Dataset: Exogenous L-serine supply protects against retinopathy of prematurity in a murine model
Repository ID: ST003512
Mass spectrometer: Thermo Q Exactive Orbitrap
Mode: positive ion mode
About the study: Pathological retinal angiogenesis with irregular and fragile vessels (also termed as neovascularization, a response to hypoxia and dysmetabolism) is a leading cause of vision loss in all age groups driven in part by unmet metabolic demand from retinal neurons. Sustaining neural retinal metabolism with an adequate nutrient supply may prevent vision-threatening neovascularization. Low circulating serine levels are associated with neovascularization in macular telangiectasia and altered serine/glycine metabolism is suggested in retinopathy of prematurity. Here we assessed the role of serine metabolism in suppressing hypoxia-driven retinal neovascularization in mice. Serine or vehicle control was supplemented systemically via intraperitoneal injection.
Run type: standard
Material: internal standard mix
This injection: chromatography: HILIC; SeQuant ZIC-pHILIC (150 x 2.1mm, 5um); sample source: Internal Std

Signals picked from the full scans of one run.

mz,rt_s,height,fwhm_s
444.7692,1338,1.1e4,30
164.1358,1338,7.7e3,167
472.7852,1338,7.3e3,16
264.0850,1338,6.7e3,48
390.8006,1339,1.0e4,23
328.8649,1339,7.3e3,42
84.9117,1342,3.0e4,33
430.7935,1342,6.6e3,21
216.8671,1344,1.6e4,48
368.9801,1345,9.3e3,23
112.0758,1345,7.9e3,344
158.1172,1345,7.3e3,225
185.0681,1346,2.1e4,19
86.9091,1346,1.5e4,24
313.0137,1346,1.3e4,22
247.1078,1346,6.2e3,30
169.0943,1348,5.3e4,19
207.0499,1348,2.3e4,22
247.0422,1348,2.0e4,23
231.0684,1348,2.0e4,26
353.0062,1348,1.6e4,21
418.9779,1348,1.0e4,21
223.0238,1348,1.0e4,17
115.0866,1348,8.8e3,74
263.0161,1348,8.1e3,21
81.0704,1348,7.5e3,72
182.1647,1348,6.4e3,80
137.1031,1349,6.2e4,17
90.0950,1349,5.6e4,18
129.1021,1349,2.9e4,33
191.1019,1349,2.2e4,21
404.7767,1349,1.2e4,33
177.1082,1349,9.5e3,15
434.9519,1349,9.2e3,17
328.9877,1349,8.6e3,12
199.0901,1349,6.8e3,17
191.0759,1350,4.6e4,23
337.0323,1350,8.8e3,25
285.2972,1350,6.6e3,110
297.0398,1352,1.1e4,18
298.8125,1352,1.1e4,40
338.8050,1352,1.1e4,41
138.0911,1352,7.4e3,114
69.8973,1352,6.2e3,40
88.4637,1353,6.7e3,95
112.0952,1355,9.9e3,207
406.8045,1355,7.6e3,52
84.7198,1355,6.7e3,6
185.1719,1356,2.8e4,7
145.0130,1356,2.5e4,18
157.1079,1357,1.5e4,19
114.1026,1357,1.4e4,26
180.9031,1357,1.3e4,30
131.1289,1357,6.1e3,16
197.1002,1359,3.4e4,26
234.8686,1359,1.7e4,62
112.0870,1359,1.3e4,27
219.0820,1359,1.2e4,16
340.8326,1359,9.8e3,30
98.0603,1359,8.5e3,45
152.0815,1359,6.3e3,11
213.0740,1360,6.0e4,26
138.1051,1360,5.3e4,23
185.0817,1360,3.2e4,8
144.9506,1360,2.2e4,11
235.0559,1360,1.0e4,23
84.7193,1360,7.9e3,45
144.8957,1360,7.5e3,48
151.1226,1360,6.9e3,159
218.8590,1360,6.3e3,27
223.0822,1361,2.7e4,25
219.1079,1361,1.7e4,21
101.0712,1361,7.7e3,102
167.1161,1361,6.7e3,14
145.1080,1361,6.1e3,19
74.0853,1363,1.5e4,92
187.1305,1363,1.4e4,26
136.1024,1363,1.2e4,20
146.9481,1363,1.1e4,14
88.4640,1363,6.8e3,48
97.0399,1363,6.2e3,29
184.1297,1364,5.3e4,22
105.9536,1364,3.7e4,7
127.0977,1364,2.2e4,88
207.1084,1364,1.6e4,21
300.8399,1364,1.3e4,38
75.0761,1364,1.1e4,33
229.1162,1364,8.4e3,19
122.1104,1364,8.2e3,19
78.3630,1364,7.0e3,29
167.1032,1366,4.4e4,23
122.0843,1366,2.8e4,22
177.1250,1366,1.2e4,19
221.8962,1366,1.2e4,27
322.8463,1366,7.5e3,51
122.0711,1366,7.2e3,15
176.1639,1366,6.2e3,16
293.1152,1366,6.2e3,16
267.0340,1366,6.1e3,14
78.3623,1367,7.5e3,74
105.9536,1368,3.5e4,16
186.1328,1368,1.1e4,22
252.9964,1368,7.1e3,113
420.3173,1368,6.2e3,7
103.9553,1370,5.3e4,8
74.1084,1370,1.7e4,12
390.8303,1370,8.8e3,50
129.0544,1370,6.5e3,30
190.1372,1370,6.2e3,21
185.1729,1371,3.7e4,15
145.0138,1371,2.4e4,16
202.8851,1371,8.8e3,61
242.8776,1371,6.2e3,63
124.1120,1371,6.2e3,55
249.0238,1372,9.1e3,163
359.2391,1372,8.6e3,8
186.9114,1372,6.6e3,80
279.1005,1372,6.6e3,15
175.0771,1374,4.5e4,11
202.9328,1374,8.1e3,119
178.9024,1375,2.2e4,94
180.9034,1378,1.3e4,47
218.9067,1378,1.1e4,68
177.1267,1378,6.1e3,23
138.0911,1379,6.9e3,37
152.0814,1379,6.1e3,18
218.8948,1381,3.8e4,103
115.5446,1381,6.1e3,120
156.1015,1382,6.4e3,21
194.8763,1383,8.2e3,65
267.0342,1385,6.3e3,28
284.8659,1388,1.8e4,90
256.8914,1388,1.4e4,105
308.8850,1388,6.3e3,62
258.8804,1388,6.3e3,47
280.9278,1389,1.1e4,101
95.0607,1389,6.6e3,64
231.0465,1389,6.6e3,10
112.9313,1390,8.4e3,90
164.9296,1392,1.5e4,136
94.0655,1392,7.9e3,244
105.9536,1393,3.3e4,29
316.8580,1393,1.4e4,99
73.0654,1393,8.2e3,21
129.9567,1393,7.7e3,6
145.1332,1393,6.2e3,19
258.9459,1394,1.3e4,103
145.0142,1396,1.7e4,17
420.3178,1396,7.7e3,24
215.1571,1396,6.1e3,87
99.0920,1397,1.0e4,92
242.9066,1399,6.5e3,95
213.1261,1400,6.2e3,28
144.9513,1403,8.2e3,11
229.1540,1404,6.1e3,25
98.0968,1406,2.5e4,135
236.8987,1406,7.6e3,55
247.1776,1406,7.1e3,18
85.0846,1406,6.8e3,22
183.1100,1406,6.5e3,22
123.5943,1407,1.6e4,23
134.1173,1407,7.0e3,227
298.1866,1408,9.4e3,50
131.0894,1408,7.6e3,32
300.8408,1410,7.4e3,8
338.8401,1410,6.1e3,91
74.0854,1411,1.4e4,44
97.0400,1411,6.6e3,50
251.1763,1412,6.3e3,12
234.9096,1418,1.2e4,109
145.0141,1419,2.1e4,18
74.1088,1419,1.4e4,19
73.0653,1419,7.4e3,25
172.1691,1419,6.4e3,207
294.8763,1421,1.6e4,152
260.1961,1421,8.9e3,37
296.0449,1421,8.6e3,283
322.8662,1421,7.6e3,172
236.8987,1421,7.3e3,28
221.8967,1421,7.2e3,69
69.0341,1421,6.2e3,59
212.1638,1421,6.1e3,39
144.9501,1422,2.2e4,41
74.0854,1422,1.5e4,58
268.8924,1422,1.5e4,157
146.9475,1422,1.1e4,181
192.1589,1422,6.2e3,50
318.9126,1423,7.5e3,154
78.3618,1423,6.8e3,125
100.0396,1423,6.3e3,68
164.1358,1426,7.0e3,54
203.9551,1426,7.0e3,215
293.1155,1428,6.2e3,22
290.8670,1429,1.1e4,182
242.1047,1429,6.4e3,29
145.0128,1432,2.2e4,11
323.0006,1432,1.9e4,182
112.0758,1432,8.1e3,81
78.3624,1432,6.9e3,10
213.1260,1432,6.5e3,52
